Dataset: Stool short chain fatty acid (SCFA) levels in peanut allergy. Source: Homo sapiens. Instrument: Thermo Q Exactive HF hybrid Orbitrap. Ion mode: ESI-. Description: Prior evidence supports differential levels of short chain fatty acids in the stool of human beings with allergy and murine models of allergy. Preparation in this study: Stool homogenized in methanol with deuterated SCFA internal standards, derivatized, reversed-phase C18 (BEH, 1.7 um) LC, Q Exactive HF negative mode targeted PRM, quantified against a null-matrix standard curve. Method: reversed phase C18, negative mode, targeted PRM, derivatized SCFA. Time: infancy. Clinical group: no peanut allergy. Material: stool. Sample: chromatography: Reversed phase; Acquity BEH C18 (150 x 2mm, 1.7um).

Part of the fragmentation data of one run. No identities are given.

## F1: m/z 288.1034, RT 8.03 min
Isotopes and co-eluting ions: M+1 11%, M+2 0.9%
trace [below 10%]: m/z 87.3507 / 220.9476
dominant [above 70% of base peak]: m/z 61.9872

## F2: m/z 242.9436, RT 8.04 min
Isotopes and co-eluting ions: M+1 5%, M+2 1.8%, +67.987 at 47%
trace [below 10%]: m/z 118.9652
major [30-70%]: m/z 146.9603
dominant [above 70% of base peak]: m/z 174.9555

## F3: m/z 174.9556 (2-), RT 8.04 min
trace [below 10%]: m/z 174.9557
minor [10-30%]: m/z 118.9652
dominant [above 70% of base peak]: m/z 146.9603

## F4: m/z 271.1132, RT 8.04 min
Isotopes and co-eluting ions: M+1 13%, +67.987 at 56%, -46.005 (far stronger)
trace [below 10%]: m/z 139.7122 / 144.3230 / 185.2662
minor [10-30%]: m/z 137.0345
dominant [above 70% of base peak]: m/z 225.1072

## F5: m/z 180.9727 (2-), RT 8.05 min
trace [below 10%]: m/z 57.0966 / 83.0241
minor [10-30%]: m/z 180.9731
major [30-70%]: m/z 92.9928 / 112.9846
dominant [above 70% of base peak]: m/z 136.9828

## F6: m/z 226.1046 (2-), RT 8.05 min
trace [below 10%]: m/z 107.0364 / 108.0399 / 152.0454 / 153.0611 / 154.0668 / 179.1104 / 182.1008 / 208.1000
minor [10-30%]: m/z 153.0489
major [30-70%]: m/z 183.1044
dominant [above 70% of base peak]: m/z 137.0348 / 138.0386

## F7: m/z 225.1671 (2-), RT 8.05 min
trace [below 10%]: m/z 107.0368 / 152.0458 / 152.0574 / 207.0971
minor [10-30%]: m/z 182.1011
dominant [above 70% of base peak]: m/z 137.0348

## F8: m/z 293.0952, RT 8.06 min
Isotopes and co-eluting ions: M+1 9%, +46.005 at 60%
trace [below 10%]: m/z 182.1007
minor [10-30%]: m/z 137.0348
dominant [above 70% of base peak]: m/z 225.1071

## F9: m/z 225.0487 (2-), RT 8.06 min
trace [below 10%]: m/z 107.0365 / 207.0963
minor [10-30%]: m/z 152.0455
major [30-70%]: m/z 182.1009
dominant [above 70% of base peak]: m/z 137.0347

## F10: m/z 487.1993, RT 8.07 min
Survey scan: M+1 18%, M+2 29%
minor [10-30%]: m/z 51.5666 / 57.6399 / 109.9452 / 227.9978
major [30-70%]: m/z 119.4295
dominant [above 70% of base peak]: m/z 225.1074

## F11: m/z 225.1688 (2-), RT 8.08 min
trace [below 10%]: m/z 107.0366 / 152.0454 / 207.0956
major [30-70%]: m/z 182.1010
dominant [above 70% of base peak]: m/z 137.0348

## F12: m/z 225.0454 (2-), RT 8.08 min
trace [below 10%]: m/z 107.0363 / 153.0632 / 178.1063 / 207.0957
minor [10-30%]: m/z 152.0456
major [30-70%]: m/z 182.1009
dominant [above 70% of base peak]: m/z 137.0348

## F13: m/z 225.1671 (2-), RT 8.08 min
trace [below 10%]: m/z 107.0367 / 152.0452 / 153.0628 / 207.0961
minor [10-30%]: m/z 182.1007
dominant [above 70% of base peak]: m/z 137.0347

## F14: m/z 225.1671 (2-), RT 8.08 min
trace [below 10%]: m/z 107.0366 / 152.0573 / 153.0635 / 178.1062 / 207.0958
minor [10-30%]: m/z 152.0457 / 182.1008
dominant [above 70% of base peak]: m/z 137.0347

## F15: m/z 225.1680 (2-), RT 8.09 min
trace [below 10%]: m/z 107.0363 / 152.0573 / 207.0968
minor [10-30%]: m/z 152.0456 / 182.1010
dominant [above 70% of base peak]: m/z 137.0348

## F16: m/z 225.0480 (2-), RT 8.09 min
trace [below 10%]: m/z 107.0368
minor [10-30%]: m/z 152.0454 / 182.1009
dominant [above 70% of base peak]: m/z 137.0348

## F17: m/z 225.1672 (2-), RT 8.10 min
trace [below 10%]: m/z 107.0367 / 207.0964
minor [10-30%]: m/z 152.0454 / 182.1010
dominant [above 70% of base peak]: m/z 137.0348

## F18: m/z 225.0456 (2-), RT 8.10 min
trace [below 10%]: m/z 107.0367 / 152.0574 / 207.0962
minor [10-30%]: m/z 152.0456 / 182.1010
dominant [above 70% of base peak]: m/z 137.0348

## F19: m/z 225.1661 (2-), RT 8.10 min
trace [below 10%]: m/z 107.0365 / 122.0236 / 152.0575 / 153.0625 / 207.0964
minor [10-30%]: m/z 152.0455
major [30-70%]: m/z 182.1008
dominant [above 70% of base peak]: m/z 137.0348

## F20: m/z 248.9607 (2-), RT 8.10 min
trace [below 10%]: m/z 65.3472 / 123.0908 / 180.9118 / 180.9718
dominant [above 70% of base peak]: m/z 112.9846

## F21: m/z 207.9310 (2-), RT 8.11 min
trace [below 10%]: m/z 51.9243 / 85.9288 / 88.9324 / 106.9427 / 115.7826 / 146.9170 / 163.9293
minor [10-30%]: m/z 104.9272 / 105.9349 / 118.9426 / 123.9453 / 179.9359
dominant [above 70% of base peak]: m/z 87.9242 / 103.9191

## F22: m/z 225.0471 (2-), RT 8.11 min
trace [below 10%]: m/z 107.0368 / 152.0572 / 153.0629 / 207.0969
minor [10-30%]: m/z 152.0456 / 182.1011
dominant [above 70% of base peak]: m/z 137.0347

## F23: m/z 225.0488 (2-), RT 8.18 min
trace [below 10%]: m/z 106.0287 / 107.0367 / 122.0238 / 122.0473 / 150.0189 / 153.0630 / 178.0256 / 178.1058 / 207.0971
major [30-70%]: m/z 152.0455 / 182.1009
dominant [above 70% of base peak]: m/z 137.0347

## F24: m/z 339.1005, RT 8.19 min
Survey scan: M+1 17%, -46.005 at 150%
minor [10-30%]: m/z 86.1096 / 218.8713 / 282.0409
major [30-70%]: m/z 68.9948
dominant [above 70% of base peak]: m/z 112.9845

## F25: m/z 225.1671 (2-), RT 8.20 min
trace [below 10%]: m/z 106.0287 / 107.0365 / 122.0235 / 145.0723 / 150.0192 / 153.0623 / 178.0249 / 178.1062 / 207.0964
major [30-70%]: m/z 152.0455 / 182.1008
dominant [above 70% of base peak]: m/z 137.0347

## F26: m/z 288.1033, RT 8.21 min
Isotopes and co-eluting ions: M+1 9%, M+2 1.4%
trace [below 10%]: m/z 123.8015
dominant [above 70% of base peak]: m/z 61.9872

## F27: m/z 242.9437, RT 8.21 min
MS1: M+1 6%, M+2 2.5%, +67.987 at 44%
trace [below 10%]: m/z 118.9649
major [30-70%]: m/z 146.9604
dominant [above 70% of base peak]: m/z 174.9556

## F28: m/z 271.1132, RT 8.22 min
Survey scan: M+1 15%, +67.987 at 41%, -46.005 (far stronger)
minor [10-30%]: m/z 56.2582 / 59.3835 / 60.5793 / 80.7665 / 89.4411 / 124.2500 / 130.2570 / 131.7661 / 142.0099 / 185.4918 / 266.4105
dominant [above 70% of base peak]: m/z 225.1073

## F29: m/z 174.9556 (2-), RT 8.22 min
trace [below 10%]: m/z 174.9555
minor [10-30%]: m/z 118.9653
dominant [above 70% of base peak]: m/z 146.9603

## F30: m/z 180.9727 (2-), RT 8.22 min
trace [below 10%]: m/z 83.0240 / 92.9190
minor [10-30%]: m/z 180.9733
major [30-70%]: m/z 92.9927
dominant [above 70% of base peak]: m/z 112.9846 / 136.9828
